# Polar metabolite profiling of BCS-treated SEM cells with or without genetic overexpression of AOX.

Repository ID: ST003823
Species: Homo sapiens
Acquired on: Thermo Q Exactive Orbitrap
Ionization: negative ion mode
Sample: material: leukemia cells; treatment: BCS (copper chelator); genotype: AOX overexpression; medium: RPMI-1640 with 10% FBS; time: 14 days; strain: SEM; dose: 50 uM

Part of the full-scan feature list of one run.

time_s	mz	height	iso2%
565	319.077	1.7e5	-
566	335.078	1.5e5	-
566	487.200	1.3e5	-
567	407.011	4.2e5	-
567	575.032	1.7e5	-
568	182.009	1.5e6	-
568	223.028	2.3e5	-
568	321.046	2.2e5	-
568	138.986	1.8e5	-
568	242.176	1.7e5	-
568	233.030	1.5e5	-
568	261.149	1.3e5	-
568	372.033	1.1e5	-
568	345.059	1.1e5	-
568	346.041	1.1e5	-
568	407.064	1.0e5	-
569	408.006	1.6e5	-
569	595.011	1.2e5	-
569	188.056	9.9e5	-
569	392.052	6.6e5	-
569	390.036	6.2e5	-
569	218.030	6.0e5	-
569	201.021	5.0e5	-
569	254.991	4.7e5	-
569	197.006	3.6e5	-
569	408.060	3.4e5	-
569	305.051	3.1e5	-
569	349.041	2.8e5	-
569	230.979	2.3e5	-
569	682.132	2.1e5	-
569	347.043	1.8e5	-
569	392.064	1.7e5	-
569	461.074	1.7e5	-
569	471.025	1.2e5	-
569	363.037	1.1e5	-
569	250.145	1.1e5	-
569	436.024	1.0e5	-
569	247.046	1.0e5	-
569	327.047	8.0e4	-
569	562.057	7.8e4	-
569	389.054	7.5e4	-
569	581.016	7.5e4	-
569	249.025	6.5e4	-
569	507.079	6.1e4	-
569	402.048	6.1e4	-
570	361.022	2.2e5	-
571	278.998	2.9e5	-
571	262.018	2.4e5	-
571	98.967	1.9e5	-
571	389.034	1.6e5	-
571	336.020	1.4e5	-
571	627.984	1.1e5	-
571	261.073	9.5e4	-
571	315.012	9.1e4	-
571	243.062	8.4e4	-
571	545.080	8.4e4	-
571	333.019	7.7e4	-
571	289.029	6.8e4	-
571	245.039	6.7e4	-
571	261.061	6.7e4	-
571	317.032	6.6e4	-
571	306.008	6.4e4	-
571	399.078	6.2e4	-
572	353.009	2.7e5	-
572	589.026	2.0e5	-
572	327.033	1.8e5	-
572	108.004	1.6e5	-
572	377.042	1.5e5	-
572	418.980	1.4e5	-
572	208.986	1.2e5	-
572	407.044	1.1e5	-
574	88.004	3.7e5	-
574	129.056	1.9e5	-
574	423.039	1.2e5	-
574	337.041	8.4e4	-
574	405.029	7.2e4	-
575	104.035	5.3e5	-
575	146.038	1.8e5	-
575	353.054	1.6e5	21
575	201.113	8.6e4	-
575	144.111	8.6e4	-
575	123.015	8.4e4	-
575	453.014	8.1e4	-
575	233.030	6.7e4	-
575	505.063	6.4e4	-
577	102.056	8.8e5	-
577	213.981	4.8e5	-
577	369.057	3.2e5	-
577	323.062	2.6e5	-
577	108.042	2.5e5	-
577	174.961	2.2e5	-
577	409.008	1.9e5	-
577	339.057	1.3e5	-
577	149.034	1.3e5	-
577	237.124	1.2e5	-
577	146.018	9.2e4	-
577	337.012	7.3e4	-
577	124.040	6.3e4	-
577	412.045	6.3e4	-
577	412.063	6.1e4	-
578	74.025	5.0e5	-
578	279.939	2.9e5	-
578	166.054	2.0e5	-
578	124.023	1.7e5	-
578	407.027	1.6e5	-
578	96.977	1.4e5	-
578	390.048	1.4e5	-
578	294.083	1.2e5	-
578	337.063	1.0e5	-
578	186.953	9.0e4	-
578	86.025	7.9e4	-
578	366.042	7.6e4	-
578	298.054	6.8e4	-
578	338.073	6.4e4	-
578	77.028	6.2e4	-
578	319.078	6.2e4	-
579	390.998	1.0e5	-
579	319.048	8.5e4	-
579	331.047	7.7e4	-
580	152.060	1.5e6	-
580	315.081	8.2e5	-
580	168.028	6.7e5	-
580	344.060	4.3e5	-
580	190.036	3.9e5	-
580	136.040	2.5e5	-
580	147.043	2.5e5	-
580	535.026	1.7e5	22
580	134.049	1.5e5	-
580	315.069	1.2e5	-
580	127.076	1.0e5	-
580	151.056	9.8e4	-
580	349.059	8.7e4	-
580	118.041	8.2e4	-
580	172.061	7.9e4	-
580	174.013	7.7e4	-
580	331.055	7.5e4	-
580	356.977	7.2e4	-
580	273.092	6.6e4	-
580	313.037	6.4e4	-
581	232.082	1.2e5	-
581	276.072	1.1e5	-
581	425.003	9.6e4	-
581	330.064	6.1e4	-
581	214.048	1.5e6	-
581	175.018	7.6e5	-
581	278.947	2.7e5	-
581	366.068	1.8e5	-
581	390.080	1.8e5	-
581	175.037	1.3e5	-
581	116.035	1.2e5	-
581	166.044	1.0e5	-
581	93.001	8.2e4	-
581	93.019	7.9e4	-
581	413.066	7.4e4	-
581	234.158	6.9e4	-
581	321.095	6.8e4	-
581	360.025	6.5e4	-
581	426.070	6.3e4	-
581	184.002	6.1e4	-
583	185.082	1.4e5	-
583	145.998	1.4e5	-
583	185.112	1.3e5	-
583	380.047	1.2e5	-
583	275.041	7.8e4	-
583	232.946	7.3e4	-
583	113.061	6.6e4	-
583	388.032	6.5e4	-
584	329.112	3.3e5	-
584	175.035	1.9e5	-
584	550.117	1.5e5	-
584	320.062	1.4e5	-
584	128.007	8.1e4	-
584	206.030	7.6e4	-
584	187.061	7.6e4	-
584	358.091	7.5e4	-
584	265.020	6.6e4	-
584	125.006	6.3e4	-
585	436.081	1.2e5	-
585	123.999	6.1e5	-
585	165.019	3.6e5	-
585	534.122	1.9e5	-
585	350.073	1.9e5	-
585	185.969	1.1e5	-
585	156.030	9.4e4	-
585	568.130	7.0e4	-
585	100.040	6.7e4	-
587	154.027	7.9e5	-
587	435.078	6.6e5	-
587	130.051	4.7e5	-
587	114.019	1.8e5	-
587	98.025	1.7e5	-
587	337.094	1.1e5	-
587	261.073	1.0e5	-
587	199.097	8.8e4	-
587	166.040	6.8e4	-
587	351.094	6.7e4	-
587	226.048	6.2e4	-
588	78.959	7.7e5	-
588	257.981	4.7e5	-
588	95.962	1.7e5	-
588	220.032	1.3e5	-
588	163.061	9.3e4	-
588	123.993	8.1e4	-
588	155.071	7.6e4	-
588	160.061	7.5e4	-
588	275.092	6.6e4	-
588	548.190	6.1e4	-
590	137.041	1.4e6	-
590	168.043	1.0e6	-
590	122.985	4.9e5	-
590	280.035	3.1e5	-
590	134.047	2.7e5	-
590	228.064	1.6e5	-
590	74.991	1.5e5	-
590	88.040	1.3e5	-
590	131.082	9.4e4	-
590	157.051	9.1e4	-
590	167.035	8.8e4	-
590	427.125	8.3e4	-
590	205.035	7.8e4	-
590	183.102	7.2e4	-
590	114.056	6.8e4	-
591	242.080	2.3e5	-
591	218.035	2.7e5	-
591	152.012	2.5e5	-
591	145.051	1.9e5	-
591	392.095	1.1e5	-
591	116.983	9.2e4	-
591	146.025	8.5e4	-
591	733.185	6.1e4	-
593	374.086	2.5e5	-
593	277.144	1.5e5	-
593	129.030	1.0e5	-
593	184.038	9.6e4	-
593	869.192	7.3e4	-
593	749.184	6.3e4	-
594	229.958	1.5e5	-
594	197.994	1.2e5	-
594	343.091	6.7e4	-
594	135.971	6.3e4	-
596	686.125	7.0e5	11
596	197.977	1.7e5	-
596	300.049	1.4e5	-
596	689.128	1.2e5	-
596	153.990	1.1e5	-
596	147.035	1.0e5	-
596	198.060	8.6e4	-
596	334.125	8.0e4	-
596	364.070	6.9e4	-
596	412.064	6.7e4	-
597	307.064	1.3e6	-
597	525.036	2.3e5	-
597	251.024	2.7e5	-
597	197.978	2.1e5	-
597	154.003	1.3e5	-
597	193.035	1.2e5	-
597	156.001	1.2e5	-
597	249.061	9.1e4	-
597	354.073	7.5e4	-
597	267.072	7.3e4	-
597	252.525	6.9e4	-
599	375.038	1.5e6	-
599	393.049	1.2e6	-
599	364.991	6.2e5	-
599	257.981	5.3e5	-
599	374.041	3.9e5	-
599	359.043	3.3e5	-
599	351.057	2.8e5	-
599	473.081	1.4e5	-
599	259.985	1.1e5	-
599	260.992	7.6e4	-
599	226.083	7.4e4	-
599	71.014	4.3e5	-
599	308.068	1.4e5	-
599	197.057	1.4e5	-
599	236.036	8.2e4	-
599	179.046	7.2e4	-
599	489.074	6.8e4	-
599	286.050	6.8e4	-
600	697.054	7.8e4	-
600	319.040	7.3e4	-
600	675.073	3.4e5	13
600	432.080	1.8e5	-
600	172.958	9.8e4	-
600	258.985	9.0e4	-
600	100.987	6.6e4	-
600	678.077	6.4e4	-
602	343.020	9.6e4	-
602	91.022	1.5e6	-
602	89.024	1.1e6	-
602	92.022	1.1e5	-
602	717.067	9.1e4	-
602	246.023	8.9e4	-
602	189.052	8.7e4	-
602	135.045	8.2e4	-
602	198.060	8.1e4	-
603	546.098	7.3e4	-
603	381.044	1.0e6	-
603	475.066	7.4e5	9
603	584.124	2.1e5	-
603	566.114	1.8e5	-
603	426.041	1.2e5	-
603	116.983	8.7e4	-
603	423.058	8.1e4	-
604	431.076	8.5e5	-
605	392.035	6.0e5	-
605	127.999	2.8e5	-
605	211.034	2.2e5	-
605	339.057	2.1e5	-
605	129.024	1.3e5	-
605	146.025	1.1e5	-
605	441.069	9.1e4	-
605	216.020	8.3e4	-
605	323.015	7.6e4	-
605	109.041	6.7e4	-
605	100.987	6.6e4	-
605	618.035	6.1e4	-
606	413.066	1.5e5	-
606	130.023	1.4e6	-
606	164.056	9.5e5	-
606	402.061	8.2e5	-
606	193.024	5.9e5	-
606	106.996	3.4e5	-
606	147.022	2.2e5	-
606	147.035	2.1e5	-
606	159.066	1.3e5	-
606	147.077	1.0e5	-
606	382.080	9.6e4	-
606	200.020	8.2e4	-
606	142.051	7.6e4	-
606	126.020	7.1e4	-
606	234.158	6.6e4	-
606	136.994	6.5e4	-
608	428.057	1.4e6	5
608	89.024	1.2e6	-
608	425.003	5.6e5	-
608	443.013	5.0e5	7
608	130.998	3.3e5	-
608	115.040	3.2e5	-
608	502.980	2.7e5	-
608	520.990	2.4e5	7
608	461.024	1.8e5	-
608	208.046	1.4e5	-
608	539.000	1.2e5	-
608	150.002	9.8e4	-
608	599.020	9.6e4	-
608	617.032	9.0e4	-
608	505.030	8.8e4	-
608	457.055	8.7e4	-
609	426.956	8.4e5	-
609	343.029	1.7e5	-
609	281.028	1.4e5	-
609	487.100	1.2e5	-
609	83.014	9.8e5	-
609	112.988	5.5e5	-
609	423.039	3.8e5	-
609	152.980	2.3e5	-
609	166.044	2.2e5	-
609	133.014	1.6e5	-
609	393.037	1.3e5	-
609	298.047	8.2e4	-
609	300.036	8.1e4	-
610	602.134	6.2e4	-
611	426.954	1.4e6	6
611	365.053	7.7e5	-
611	347.043	6.2e5	-
611	441.049	3.0e5	-
611	405.029	2.3e5	-
611	183.971	2.0e5	-
611	504.009	1.6e5	-
611	346.047	1.5e5	-
611	361.039	1.4e5	-
611	487.021	9.0e4	-
611	346.056	8.1e4	-
611	635.044	7.7e4	-
611	135.945	7.5e4	-
611	640.031	7.3e4	-
611	102.019	7.2e4	-
611	124.040	7.1e4	-
611	412.049	6.6e4	-
611	439.013	6.3e4	-
611	447.991	6.2e4	-
612	390.036	1.1e6	-
612	364.057	1.7e5	-
612	586.992	8.6e4	-
612	364.991	1.1e6	8
612	374.041	6.5e5	-
612	392.052	4.7e5	-
612	359.043	3.3e5	-
612	570.998	3.0e5	-
612	112.012	2.6e5	-
612	397.963	2.6e5	-
612	332.062	2.3e5	-
612	307.989	2.3e5	-
612	87.006	1.6e5	-
612	275.013	1.5e5	-
612	383.063	1.3e5	-
612	260.992	1.2e5	-
612	308.981	1.2e5	-
612	227.961	1.1e5	-
